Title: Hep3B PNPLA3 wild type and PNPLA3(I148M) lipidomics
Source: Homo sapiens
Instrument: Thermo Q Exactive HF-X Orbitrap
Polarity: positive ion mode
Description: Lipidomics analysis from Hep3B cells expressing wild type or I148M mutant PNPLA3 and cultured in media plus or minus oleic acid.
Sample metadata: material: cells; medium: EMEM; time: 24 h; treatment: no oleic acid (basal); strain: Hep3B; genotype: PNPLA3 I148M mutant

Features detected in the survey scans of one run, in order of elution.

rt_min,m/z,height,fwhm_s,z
10.45,747.5623,2.0e6,31,-
10.45,734.5327,1.8e6,8,-
10.45,1050.6939,8.9e5,11,1
10.45,909.5436,7.9e5,9,-
10.46,779.5399,3.3e6,18,-
10.46,797.5302,2.5e6,12,1
10.46,816.5495,2.5e6,11,1
10.46,683.6089,2.1e6,17,-
10.46,734.5680,1.3e6,12,-
10.46,651.5344,1.1e6,10,-
10.46,835.5899,9.7e5,15,-
10.46,589.5185,8.7e5,10,-
10.46,214.4576,8.6e5,8,-
10.46,659.5119,8.2e5,13,-
10.46,571.4611,7.0e5,20,-
10.48,755.5571,4.5e6,9,-
10.48,858.5993,2.7e6,10,1
10.48,929.5948,7.7e5,9,-
10.48,762.6730,7.2e5,12,-
10.48,647.6454,7.0e5,10,-
10.48,772.5463,6.8e5,8,1
10.48,709.6907,6.2e5,9,-
10.48,800.5900,5.7e5,13,-
10.52,1500.1016,9.0e5,8,1
10.52,599.5032,5.8e5,11,-
10.54,873.5492,4.0e6,6,1
10.54,1478.1134,1.4e6,11,1
10.54,611.5028,1.1e6,5,-
10.55,748.5111,4.9e6,13,1
10.55,727.5618,4.8e6,13,-
10.55,916.5898,2.1e6,5,1
10.55,639.5332,1.7e6,6,-
10.55,1485.1355,1.6e6,12,1
10.55,690.5419,1.3e6,15,-
10.55,1576.1141,1.3e6,5,-
10.55,1422.1081,7.2e5,7,-
10.56,703.6673,3.1e6,10,-
10.56,1459.1190,2.3e6,10,1
10.56,703.4400,1.8e6,12,-
10.56,1076.8406,1.1e6,8,-
10.58,703.6886,2.3e6,4,-
10.58,1448.1252,1.9e6,9,-
10.58,1455.0891,1.6e6,9,1
10.58,703.4196,1.3e6,5,-
10.58,1483.1200,1.1e6,8,-
10.58,762.5968,1.1e6,8,-
10.58,740.5581,9.8e5,11,-
10.58,723.5496,7.9e5,7,-
10.59,1428.1237,3.2e6,8,1
10.59,699.1416,2.8e6,10,-
10.59,1433.1046,2.3e6,9,1
10.59,1066.3495,9.9e5,7,-
10.59,704.2397,9.3e5,5,-
10.59,715.0600,7.9e5,4,-
10.61,704.6355,3.1e6,5,-
10.61,391.7772,1.1e6,11,-
10.62,1445.1264,5.1e6,7,1
10.62,569.5420,3.1e6,7,-
10.62,703.9295,1.6e6,8,-
10.62,1468.1061,1.3e6,9,1
10.62,1484.1249,8.6e5,11,-
10.64,698.1505,6.4e6,9,-
10.64,709.0621,6.1e6,9,-
10.64,685.5671,3.2e6,12,1
10.64,710.0773,2.7e6,10,-
10.64,722.5464,2.1e6,10,2
10.64,728.5681,1.1e6,6,-
10.64,725.5183,1.0e6,10,-
10.64,730.5766,9.7e5,5,-
10.65,707.5859,4.0e6,10,-
10.65,376.3952,4.0e6,4,-
10.65,214.4612,2.4e6,10,-
10.65,1077.3417,2.3e6,9,1
10.65,703.2200,1.9e6,9,-
10.65,774.5282,1.7e6,5,-
10.65,777.5828,1.4e6,6,-
10.65,1532.1218,1.3e6,5,-
10.65,1435.1148,1.1e6,10,-
10.65,1497.1352,6.5e5,9,-
10.67,518.4931,7.0e6,6,1
10.67,536.5041,6.9e6,5,1
10.67,661.5288,3.7e6,5,1
10.67,563.5037,1.8e6,10,-
10.67,1548.1184,1.6e6,7,1
10.67,302.7939,8.3e5,4,-
10.67,452.3940,7.0e5,8,-
10.68,667.6141,5.3e6,9,1
10.68,702.6525,3.6e6,13,-
10.68,844.5263,3.5e6,7,1
10.68,729.6617,2.2e6,8,-
10.68,805.5554,2.1e6,14,-
10.68,850.6050,2.0e6,8,-
10.68,1550.1193,1.9e6,5,1
10.68,201.6439,1.2e6,13,-
10.70,665.6557,5.9e6,11,1
10.70,1562.1169,3.5e6,4,1
10.70,908.6171,3.3e6,8,1
10.70,776.5800,2.6e6,12,-
10.70,745.6561,1.7e6,4,-
10.70,558.4854,1.6e6,5,-
10.70,1577.1340,1.5e6,8,-
10.70,1536.0999,1.4e6,8,1
10.70,1524.1013,1.1e6,8,1
10.71,1588.1284,2.9e6,5,1
10.71,806.1468,1.3e6,5,-
10.71,201.8896,9.0e5,8,-
10.71,201.8944,8.8e5,8,-
10.73,813.3083,4.4e6,5,1
10.73,799.9158,4.1e6,6,-
10.73,1409.1062,2.8e6,9,1
10.73,1638.1463,2.6e6,10,1
10.73,800.9057,2.0e6,6,-
10.73,201.6385,1.5e6,13,-
10.73,1477.1052,1.2e6,6,-
10.74,798.5288,3.9e6,8,1
10.74,302.7894,8.8e5,16,-
10.76,760.6289,5.4e6,9,1
10.76,811.5900,1.4e6,11,-
10.76,709.5834,1.3e6,20,-
10.77,737.6401,6.2e6,11,-
10.77,706.4798,4.9e6,12,-
10.77,706.4032,1.1e6,7,-
10.79,858.5993,5.0e6,13,1
10.79,214.4574,2.6e6,15,-
10.79,712.5459,1.4e6,5,-
10.79,723.6009,1.1e6,14,-
10.80,744.4968,4.0e6,10,1
10.80,704.5217,2.8e6,8,-
10.80,1444.1797,1.4e6,5,1
10.80,1450.0836,1.4e6,6,1
10.82,854.5666,5.4e6,12,1
10.82,274.2739,1.7e6,12,-
10.82,1424.0665,1.7e6,5,-
10.82,1463.0859,1.6e6,14,-
10.82,702.0728,1.4e6,10,-
10.82,713.0736,1.4e6,10,-
10.82,721.5484,8.8e5,8,-
10.83,804.5518,3.1e6,16,-
10.83,722.5526,3.0e6,10,1
10.83,706.6518,1.6e6,7,-
10.84,701.0828,3.7e6,11,-
10.84,1570.0819,3.6e6,7,1
10.84,712.0579,3.4e6,11,-
10.84,1596.1025,2.3e6,5,1
10.84,702.5378,8.8e5,6,-
10.86,786.5009,5.4e6,7,1
10.86,706.6315,2.3e6,8,-
10.86,758.3816,2.1e6,4,-
10.86,770.7371,2.0e6,5,-
10.86,1546.0821,1.5e6,13,1
10.86,866.5686,1.1e6,5,-
10.86,678.5080,1.1e6,20,-
10.88,601.5191,4.2e6,4,-
10.88,520.5091,3.9e6,5,1
10.88,878.5741,3.8e6,4,-
10.88,1468.0961,2.0e6,4,-
10.89,792.5782,1.1e6,5,-
10.92,820.5853,6.7e6,11,1
10.92,664.4914,1.3e6,6,-
10.92,549.4878,9.5e5,10,-
10.93,726.7939,5.1e6,10,-
10.95,738.3821,5.3e6,10,-
10.95,904.5903,3.8e6,12,1
10.95,770.5074,2.8e6,15,1
10.95,727.7838,2.7e6,13,-
10.95,739.3985,2.4e6,25,-
10.95,1486.0800,2.2e6,5,1
10.95,836.6060,1.7e6,5,-
10.95,1109.3162,1.5e6,5,-
10.96,649.5189,6.7e6,9,1
10.96,1580.0675,3.1e6,7,1
10.96,627.5340,2.7e6,12,1
10.96,791.4984,1.7e6,8,-
10.98,1476.0936,1.9e6,7,-
10.99,722.5107,4.1e6,8,1
10.99,732.6730,3.5e6,16,-
10.99,1548.0984,2.5e6,6,1
11.01,911.5656,6.3e6,6,1
11.01,1572.0995,4.4e6,6,1
11.01,1488.0981,3.3e6,10,1
11.01,732.7165,2.2e6,21,-
11.02,1643.1119,3.5e6,6,-
11.02,816.5051,1.1e6,7,-
11.04,776.2054,3.4e6,12,-
11.04,812.5459,1.6e6,21,-
11.04,760.5349,1.5e6,4,-
11.05,884.6149,6.1e6,10,1
11.05,783.5042,4.0e6,10,-
11.05,214.4616,3.5e6,11,-
11.05,782.9639,2.5e6,7,-
11.05,782.4146,2.2e6,9,-
11.07,214.4582,3.7e6,20,-
11.07,786.5273,2.2e6,12,-
11.07,820.5216,1.6e6,6,-
11.07,302.7885,1.5e6,10,-
11.08,783.6401,4.6e6,10,-
11.08,748.5260,3.4e6,10,-
11.08,778.5371,2.7e6,13,1
11.09,732.1962,2.8e6,15,-
11.09,1536.0951,2.6e6,10,1
